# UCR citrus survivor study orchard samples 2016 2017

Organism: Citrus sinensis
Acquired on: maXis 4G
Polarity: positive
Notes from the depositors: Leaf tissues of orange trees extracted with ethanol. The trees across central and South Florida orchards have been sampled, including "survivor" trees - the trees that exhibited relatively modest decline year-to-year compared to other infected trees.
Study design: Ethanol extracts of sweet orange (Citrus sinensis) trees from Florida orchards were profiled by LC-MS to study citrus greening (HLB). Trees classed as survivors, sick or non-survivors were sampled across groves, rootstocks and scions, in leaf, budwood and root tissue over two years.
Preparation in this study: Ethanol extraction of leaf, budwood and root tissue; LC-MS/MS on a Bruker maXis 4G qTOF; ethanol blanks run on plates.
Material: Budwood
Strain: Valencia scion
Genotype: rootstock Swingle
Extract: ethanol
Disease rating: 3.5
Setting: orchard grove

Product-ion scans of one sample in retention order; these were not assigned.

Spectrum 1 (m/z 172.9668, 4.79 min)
strong (>30%): 132.002 150.013 170.041
medium (5-30%): 131.927 134.947 137.064 143.993 148.019 161.042 165.022

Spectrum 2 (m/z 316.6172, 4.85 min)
strong (>30%): 149.059 282.093
medium (5-30%): 105.033 204.061 229.903 264.901 269.105 273.273 288.158 294.102

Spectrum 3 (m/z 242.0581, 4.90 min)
strong (>30%): 177.039 189.056 199.004 214.056 219.021 219.086 219.783 230.931 236.957 239.935

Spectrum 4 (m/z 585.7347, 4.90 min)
strong (>30%): 585.735
medium (5-30%): 130.064 159.091
weak (<5%): 170.059 346.812 406.662 414.195 450.674 472.206 480.195

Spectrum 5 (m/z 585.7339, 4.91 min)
strong (>30%): 585.739
medium (5-30%): 115.050 130.065 151.075 175.965 330.890 441.671 448.832 515.303 571.739

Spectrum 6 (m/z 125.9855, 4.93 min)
strong (>30%): 84.958 102.970
medium (5-30%): 116.972

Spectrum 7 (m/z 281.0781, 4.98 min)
strong (>30%): 281.074
medium (5-30%): 137.140 193.947 200.112 219.056 257.040 260.919 268.998 269.918 279.134

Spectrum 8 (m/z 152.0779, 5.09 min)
strong (>30%): 129.060 138.025 138.068 138.913 142.033 146.028 149.961 150.076 152.081
medium (5-30%): 118.025

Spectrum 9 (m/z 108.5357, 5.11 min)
strong (>30%): 98.512
medium (5-30%): 96.009 97.514

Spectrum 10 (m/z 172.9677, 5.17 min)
strong (>30%): 150.012
medium (5-30%): 80.990 117.968 131.005 133.004 142.984 149.022 149.945 164.019 169.982

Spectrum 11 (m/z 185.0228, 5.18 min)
strong (>30%): 84.964 96.991 124.973 142.975 152.031 152.982 161.036 170.039
medium (5-30%): 174.971 182.052

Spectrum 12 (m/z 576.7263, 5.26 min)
strong (>30%): 576.727
medium (5-30%): 130.062 349.137 350.154 373.188 484.190 520.187 527.730 540.744 559.288

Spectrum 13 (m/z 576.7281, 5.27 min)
strong (>30%): 349.140 428.841 576.735
medium (5-30%): 130.061 187.096 321.357 373.193 427.821 463.097 570.234

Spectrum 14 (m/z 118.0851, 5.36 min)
strong (>30%): 118.086
medium (5-30%): 108.516

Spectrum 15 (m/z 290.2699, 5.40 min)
strong (>30%): 242.248 290.270
medium (5-30%): 229.094 251.068 259.162 266.075 266.945 269.077 275.075 275.245

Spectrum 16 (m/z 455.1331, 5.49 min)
strong (>30%): 229.088 337.819 354.867 368.878 380.832 388.889 406.931 425.091 426.034
medium (5-30%): 298.913

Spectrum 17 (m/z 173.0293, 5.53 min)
strong (>30%): 132.005 150.014
medium (5-30%): 120.979 122.018 131.922 133.975 148.016 149.034 154.961 156.978

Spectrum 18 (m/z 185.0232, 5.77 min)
strong (>30%): 142.981 170.040 175.053 176.191 179.052
medium (5-30%): 133.982 157.066 174.973 181.953 182.048

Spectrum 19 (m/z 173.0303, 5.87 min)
strong (>30%): 150.014
medium (5-30%): 115.956 122.015 132.008 142.053 149.016 149.932 150.942 151.935 152.021

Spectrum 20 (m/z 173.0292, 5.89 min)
strong (>30%): 150.013
medium (5-30%): 84.954 131.986 132.004 133.008 149.936 165.013 169.993 170.038 173.033

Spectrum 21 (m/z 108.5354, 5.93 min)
strong (>30%): 87.003 95.014 96.009

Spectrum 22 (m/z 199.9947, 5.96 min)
strong (>30%): 158.004 199.997
medium (5-30%): 79.889 133.063 149.059 158.958 173.087 176.014 176.987 194.993

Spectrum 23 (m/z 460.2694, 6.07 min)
strong (>30%): 119.085 135.082 415.211 460.275
medium (5-30%): 120.091 281.114 281.139 282.776 290.902 416.227

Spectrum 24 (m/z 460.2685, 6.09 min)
strong (>30%): 119.084 135.079 415.215 460.273
medium (5-30%): 107.090 120.088 281.146 313.808 416.217 424.846

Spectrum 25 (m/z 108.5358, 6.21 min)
strong (>30%): 87.004 96.008
medium (5-30%): 77.998 86.005 97.010 98.017

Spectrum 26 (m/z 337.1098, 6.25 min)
strong (>30%): 337.113
medium (5-30%): 125.013 152.072 254.913 263.067 270.906 308.904 312.014 315.054 332.957

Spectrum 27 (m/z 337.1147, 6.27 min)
strong (>30%): 125.014 127.012
medium (5-30%): 103.073 129.064 151.027 291.918 294.915 310.910 315.111 319.196

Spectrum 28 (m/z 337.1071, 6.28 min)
strong (>30%): 337.107
medium (5-30%): 125.015 127.013 229.086 238.015 291.110 301.900 306.899 310.041 326.893

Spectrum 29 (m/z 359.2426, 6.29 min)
strong (>30%): 359.244
medium (5-30%): 152.959 161.137 167.008 230.967 255.891 283.929 309.041 314.039 343.081

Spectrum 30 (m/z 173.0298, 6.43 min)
strong (>30%): 150.012
medium (5-30%): 122.023 130.042 134.094 147.042 148.971 149.982 151.973 156.957 173.026

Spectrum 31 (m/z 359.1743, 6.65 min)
strong (>30%): 359.174
medium (5-30%): 156.036 182.041 191.025 228.055 237.062 278.148 293.051 316.118 332.923

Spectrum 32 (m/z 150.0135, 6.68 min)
strong (>30%): 150.015
medium (5-30%): 104.008 128.020 130.012 132.005 146.035

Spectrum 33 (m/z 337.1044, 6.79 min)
strong (>30%): 337.104
medium (5-30%): 211.126 251.075 294.919 301.908 303.066 312.923 318.894 333.382 335.127

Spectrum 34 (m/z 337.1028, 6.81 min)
strong (>30%): 337.102
medium (5-30%): 138.048 265.247 276.906 290.899 310.353 312.929 315.101 323.066 327.964

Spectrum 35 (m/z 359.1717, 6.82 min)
strong (>30%): 359.172
medium (5-30%): 85.030 131.005 131.025 219.058 220.924 272.999 310.895 324.883 357.145

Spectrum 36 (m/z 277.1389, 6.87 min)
strong (>30%): 277.139
medium (5-30%): 156.037 167.024 177.007 234.950
weak (<5%): 131.000 138.057 198.928 257.970 275.267

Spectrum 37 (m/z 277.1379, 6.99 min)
strong (>30%): 277.138
medium (5-30%): 131.000 149.010 180.003 206.980 209.014 229.989 234.953 252.962 261.951

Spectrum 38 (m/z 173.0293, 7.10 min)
strong (>30%): 150.014
medium (5-30%): 99.005 129.996 132.003 143.988 151.945 156.957 158.068 163.972 167.954

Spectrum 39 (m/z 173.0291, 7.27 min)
strong (>30%): 150.013
medium (5-30%): 102.972 122.020 128.062 130.036 131.864 132.004 151.937 160.989 161.038

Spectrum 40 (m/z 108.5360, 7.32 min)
strong (>30%): 87.005 98.512
medium (5-30%): 87.505 98.012
weak (<5%): 96.009

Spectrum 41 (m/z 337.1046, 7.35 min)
strong (>30%): 337.105
medium (5-30%): 109.105 179.054 252.897 273.304 296.950 305.850 306.094 312.926 313.902

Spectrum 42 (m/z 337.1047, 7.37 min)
strong (>30%): 337.105
medium (5-30%): 226.099 254.814 264.060 278.082 280.889 302.900 311.872 314.924 335.210

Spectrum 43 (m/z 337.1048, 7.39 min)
strong (>30%): 337.109
medium (5-30%): 147.108 216.994 227.085 230.805 256.902 259.091 263.233 290.899 328.915

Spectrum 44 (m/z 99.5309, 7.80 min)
strong (>30%): 87.003 88.006 88.026 93.003 96.007 97.027

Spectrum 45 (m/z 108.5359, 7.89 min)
strong (>30%): 86.012 86.042 87.003 95.009 96.009 98.014 99.018

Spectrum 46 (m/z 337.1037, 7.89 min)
strong (>30%): 337.103
medium (5-30%): 257.976 267.914 297.310 298.882 308.871 308.901 315.111 315.155 328.947

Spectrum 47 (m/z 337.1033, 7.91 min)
strong (>30%): 337.103
medium (5-30%): 254.861 262.919 292.902 304.937 307.905 308.879 308.907 312.906 335.131

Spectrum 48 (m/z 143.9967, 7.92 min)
strong (>30%): 84.959 122.017 143.994
medium (5-30%): 102.943 122.972 138.991

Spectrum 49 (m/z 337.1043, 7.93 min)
strong (>30%): 337.104
medium (5-30%): 182.970 225.091 246.937 253.066 266.958 271.097 291.883 294.320 296.926

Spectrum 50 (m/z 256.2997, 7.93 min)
strong (>30%): 213.055 214.067 227.067 229.049 244.063 256.303
medium (5-30%): 149.057 176.046 212.033 224.155

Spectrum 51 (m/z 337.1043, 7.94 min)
strong (>30%): 113.131 164.004 186.920 239.882 283.903 290.900 291.234 298.924 319.097 326.111

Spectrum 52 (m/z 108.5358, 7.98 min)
strong (>30%): 83.059 86.007 95.015 95.034 96.009 98.017
medium (5-30%): 105.124

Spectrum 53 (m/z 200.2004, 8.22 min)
strong (>30%): 200.198
medium (5-30%): 106.988 117.956 131.973 176.017 176.044 176.987 185.036 192.984 194.992

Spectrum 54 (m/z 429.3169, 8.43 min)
strong (>30%): 429.318
medium (5-30%): 98.974 272.146 337.389 367.012 371.854 389.845 394.843 399.370 415.496

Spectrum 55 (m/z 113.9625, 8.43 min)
strong (>30%): 90.018 108.011 113.965

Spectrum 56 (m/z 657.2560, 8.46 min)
strong (>30%): 597.235 657.257
medium (5-30%): 439.154 467.176 469.194 470.186 541.249 569.237 598.240 599.232

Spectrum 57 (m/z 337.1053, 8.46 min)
strong (>30%): 337.107
medium (5-30%): 117.997 212.932 270.981 272.905 299.913 304.893 321.376 323.676 329.880

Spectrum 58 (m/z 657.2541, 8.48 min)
strong (>30%): 597.231 598.239 657.259
medium (5-30%): 402.354 469.185 483.156 538.536 568.318 569.234 600.240

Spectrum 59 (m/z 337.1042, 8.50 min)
strong (>30%): 337.105
medium (5-30%): 167.133 193.795 209.098 258.923 274.878 276.901 282.348 290.895 316.314

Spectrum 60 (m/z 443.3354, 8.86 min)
strong (>30%): 443.335
medium (5-30%): 283.847 294.835 305.104 331.891 366.861 380.829 380.857 386.834 409.178

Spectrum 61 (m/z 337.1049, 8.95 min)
strong (>30%): 337.106
medium (5-30%): 134.996 164.070 174.988 215.027 234.092 247.226 263.114 266.201 279.095

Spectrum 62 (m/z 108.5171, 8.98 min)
strong (>30%): 87.002 95.013 99.013 99.092

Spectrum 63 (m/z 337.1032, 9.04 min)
strong (>30%): 337.103
medium (5-30%): 125.131 207.074 278.893 290.020 309.989 312.911 316.211 323.928 334.088

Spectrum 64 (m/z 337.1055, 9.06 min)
strong (>30%): 337.104
medium (5-30%): 123.116 139.928 240.906 248.914 253.904 290.125 294.899 306.102 315.033

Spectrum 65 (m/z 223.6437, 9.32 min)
strong (>30%): 131.003 149.012 212.136
medium (5-30%): 101.954 112.989 167.022 194.127 194.931 203.134 210.063

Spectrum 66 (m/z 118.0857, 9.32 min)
strong (>30%): 118.086
medium (5-30%): 78.875

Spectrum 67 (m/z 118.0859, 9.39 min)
strong (>30%): 118.085
weak (<5%): 75.942

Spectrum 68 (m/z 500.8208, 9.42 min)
strong (>30%): 500.826
medium (5-30%): 194.112 264.138 308.127 345.239 396.212 438.805 443.796 491.812 498.292

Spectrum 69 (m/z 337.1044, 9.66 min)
strong (>30%): 337.103
medium (5-30%): 96.919 128.103 248.934 252.895 259.939 300.902 308.908 319.879 330.991

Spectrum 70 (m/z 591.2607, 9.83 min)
strong (>30%): 591.258
medium (5-30%): 487.246 531.233 532.247 589.245
weak (<5%): 460.232 471.209 486.240 488.256 501.232

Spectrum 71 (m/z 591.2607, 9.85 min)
strong (>30%): 591.260
medium (5-30%): 445.208 487.245 488.246 531.256 532.251 533.257 589.244
weak (<5%): 312.923 461.226

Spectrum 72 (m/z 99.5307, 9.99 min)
strong (>30%): 89.504 97.007 99.530

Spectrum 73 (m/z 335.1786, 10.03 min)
strong (>30%): 261.064 335.178
medium (5-30%): 123.117 161.132 185.014 203.021 241.218 262.074 279.068 317.281

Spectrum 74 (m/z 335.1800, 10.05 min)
strong (>30%): 331.219
medium (5-30%): 109.100 185.013 222.033 293.276 303.241 303.708 313.215 317.289 331.175

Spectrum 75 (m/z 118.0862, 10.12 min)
strong (>30%): 118.084
medium (5-30%): 116.965 117.959 117.982

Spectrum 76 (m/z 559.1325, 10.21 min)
strong (>30%): 559.128
medium (5-30%): 223.063 342.141 391.030 415.204 438.862 497.225 509.101 515.192 516.217

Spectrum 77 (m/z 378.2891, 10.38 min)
strong (>30%): 378.289
medium (5-30%): 121.034 341.235 341.303 359.246 363.740
weak (<5%): 131.000 149.010 245.160 359.308

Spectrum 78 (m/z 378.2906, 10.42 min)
strong (>30%): 378.289
medium (5-30%): 130.999 149.011 167.023 223.053 267.269 341.240 341.306 342.303 359.249

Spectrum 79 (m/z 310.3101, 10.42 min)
strong (>30%): 310.313
medium (5-30%): 86.061 114.091 142.123 177.163 209.195 293.290
weak (<5%): 83.084 135.119 226.240

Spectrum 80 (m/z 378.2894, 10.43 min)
strong (>30%): 341.302 359.246 378.292
medium (5-30%): 131.003 205.041 230.938 267.269 313.143 341.238 360.326

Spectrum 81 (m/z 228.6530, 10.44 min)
strong (>30%): 159.042 175.040 204.036 214.065
medium (5-30%): 131.005 170.073 182.005 189.055 193.124 213.052

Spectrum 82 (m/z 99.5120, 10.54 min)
strong (>30%): 97.010 98.004
medium (5-30%): 82.012 88.005

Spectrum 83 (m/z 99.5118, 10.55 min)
strong (>30%): 96.002 97.008 99.515
medium (5-30%): 87.506 90.509 93.289

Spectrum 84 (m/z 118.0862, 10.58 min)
strong (>30%): 118.086
medium (5-30%): 76.933

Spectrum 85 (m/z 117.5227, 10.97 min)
strong (>30%): 76.932

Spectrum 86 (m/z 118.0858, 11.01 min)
strong (>30%): 118.084
medium (5-30%): 76.932

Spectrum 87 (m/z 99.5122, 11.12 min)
strong (>30%): 88.003 89.007 97.008 98.006

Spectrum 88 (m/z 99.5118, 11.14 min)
strong (>30%): 97.009 97.027
medium (5-30%): 98.011

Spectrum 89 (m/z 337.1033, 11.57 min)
strong (>30%): 95.084 111.046 163.053 188.887 196.137 229.089 262.834 308.895 317.235 321.317

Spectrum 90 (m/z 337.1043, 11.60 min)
strong (>30%): 337.105
medium (5-30%): 139.119 186.007 296.353 306.871 313.868 331.888 335.121 335.212

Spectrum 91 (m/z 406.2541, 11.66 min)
strong (>30%): 385.742 386.249 394.743 396.244
medium (5-30%): 127.042 387.248 395.240 395.704 395.751 396.763

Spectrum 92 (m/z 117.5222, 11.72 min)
strong (>30%): 94.943 111.953 114.023

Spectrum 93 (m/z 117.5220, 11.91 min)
strong (>30%): 76.935 94.928 94.946

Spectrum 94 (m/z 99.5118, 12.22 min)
strong (>30%): 88.005 97.009
medium (5-30%): 74.937 78.997 82.064 98.008

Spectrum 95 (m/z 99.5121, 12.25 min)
strong (>30%): 78.998 88.004 97.007
medium (5-30%): 90.000 94.949 96.991

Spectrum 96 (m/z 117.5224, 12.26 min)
strong (>30%): 95.942 98.950 107.015 116.004

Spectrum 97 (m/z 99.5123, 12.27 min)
strong (>30%): 97.008
medium (5-30%): 78.999 82.954 88.005 92.096

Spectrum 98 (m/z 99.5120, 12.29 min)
strong (>30%): 97.007 98.002
medium (5-30%): 83.996 88.004

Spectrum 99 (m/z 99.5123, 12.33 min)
strong (>30%): 97.009
medium (5-30%): 78.997 83.084 84.945 88.004 96.990

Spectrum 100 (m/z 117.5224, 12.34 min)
strong (>30%): 76.930 92.947 114.019
medium (5-30%): 115.966

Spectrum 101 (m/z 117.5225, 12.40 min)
strong (>30%): 76.932 113.946 115.961

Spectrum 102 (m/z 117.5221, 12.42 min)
strong (>30%): 76.933 84.942 94.943 115.960

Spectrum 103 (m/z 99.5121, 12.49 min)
strong (>30%): 97.010
medium (5-30%): 79.003 92.945

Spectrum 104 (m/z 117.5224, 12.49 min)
strong (>30%): 76.932 85.040 112.950

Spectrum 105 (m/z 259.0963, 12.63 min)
strong (>30%): 217.052 229.049 259.099
medium (5-30%): 90.976 189.064 200.047 217.090 227.068 235.895 243.073

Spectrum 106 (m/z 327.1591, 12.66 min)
strong (>30%): 261.893 279.902 297.117 327.163
medium (5-30%): 90.976 203.038 256.890 271.071 284.919 298.110

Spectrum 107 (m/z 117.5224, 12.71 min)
strong (>30%): 104.933 115.964

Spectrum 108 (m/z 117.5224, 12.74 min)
strong (>30%): 86.043 94.942 106.014

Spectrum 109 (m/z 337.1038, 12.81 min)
strong (>30%): 337.103
medium (5-30%): 126.087 138.906 181.922 218.902 289.871
weak (<5%): 293.873 308.014 310.876 335.123

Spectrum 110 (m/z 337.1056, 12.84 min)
strong (>30%): 337.107
medium (5-30%): 95.084 101.074 125.983 200.853 290.128 298.971 308.330 311.877 322.758

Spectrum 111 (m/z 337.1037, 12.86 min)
strong (>30%): 337.106
medium (5-30%): 83.086 133.978 184.892 200.900 289.083 305.021 319.278 328.734 335.147

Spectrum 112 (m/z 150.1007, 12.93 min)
strong (>30%): 150.099
medium (5-30%): 80.947 123.074 132.056

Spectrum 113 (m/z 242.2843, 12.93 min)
strong (>30%): 242.281
medium (5-30%): 85.100 90.979 136.050 169.198 179.985 216.032 219.986 220.868 228.891

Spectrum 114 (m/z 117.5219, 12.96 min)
strong (>30%): 76.931 92.948

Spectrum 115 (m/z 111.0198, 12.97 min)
strong (>30%): 97.008 106.014
medium (5-30%): 88.006 88.999 97.127 98.006 100.015 101.010 107.016 111.021

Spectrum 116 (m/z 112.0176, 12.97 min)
strong (>30%): 88.003 97.008 98.005 106.012
medium (5-30%): 89.002 100.010 101.011 107.012 109.020 112.014

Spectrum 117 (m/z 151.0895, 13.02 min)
strong (>30%): 112.067 151.087
medium (5-30%): 121.063 124.086 133.077

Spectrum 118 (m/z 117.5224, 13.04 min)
strong (>30%): 76.929 94.945
